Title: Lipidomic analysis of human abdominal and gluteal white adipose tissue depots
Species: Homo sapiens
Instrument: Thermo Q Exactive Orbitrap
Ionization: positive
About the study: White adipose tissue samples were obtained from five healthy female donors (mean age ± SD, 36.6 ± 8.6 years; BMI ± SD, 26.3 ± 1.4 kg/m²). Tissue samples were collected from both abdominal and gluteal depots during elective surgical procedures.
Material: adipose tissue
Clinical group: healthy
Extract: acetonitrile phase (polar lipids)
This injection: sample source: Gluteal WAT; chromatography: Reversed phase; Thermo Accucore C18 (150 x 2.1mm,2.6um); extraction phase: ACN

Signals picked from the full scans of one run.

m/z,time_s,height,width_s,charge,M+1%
342.8694,1771,2.4e5,548,-,-
853.7312,1771,5.0e4,29,-,-
285.2987,1774,8.3e4,976,-,-
675.4160,1774,6.3e4,93,-,-
566.5717,1774,6.2e4,24,-,-
303.2900,1774,5.8e4,69,-,-
270.3161,1774,5.5e4,87,-,-
311.2951,1774,5.4e4,88,-,-
328.2572,1774,5.0e4,19,-,-
275.2588,1776,1.7e5,777,-,-
361.8566,1776,5.8e4,72,-,-
293.1966,1779,1.5e5,1666,-,-
601.4723,1779,6.7e4,24,-,-
353.2307,1779,6.5e4,295,-,-
304.2490,1779,5.6e4,32,-,-
684.6145,1779,5.6e4,48,-,-
437.8763,1782,3.1e5,1090,-,-
291.2536,1782,1.9e5,1090,-,-
614.9034,1782,6.6e4,58,-,-
357.2042,1782,5.7e4,37,-,-
372.3202,1784,2.3e5,582,-,-
565.8198,1784,8.4e4,449,-,-
849.7746,1784,6.9e4,37,-,-
356.3893,1784,6.5e4,202,-,-
450.3586,1784,6.0e4,27,-,-
402.3585,1784,5.9e4,40,-,-
356.2891,1784,5.9e4,21,-,-
906.7766,1784,5.5e4,37,-,-
593.5992,1784,5.4e4,19,-,-
852.7318,1784,5.1e4,19,-,-
252.2042,1784,5.0e4,16,-,-
376.2703,1787,1.3e5,396,-,-
305.1731,1787,6.3e4,93,-,-
353.9016,1787,5.6e4,19,-,-
325.2929,1790,6.2e4,32,-,-
263.1648,1790,5.9e4,157,-,-
326.3424,1790,5.8e4,40,-,-
679.3675,1790,5.5e4,24,-,-
288.9559,1792,9.9e4,430,-,-
448.3514,1792,9.1e4,537,-,-
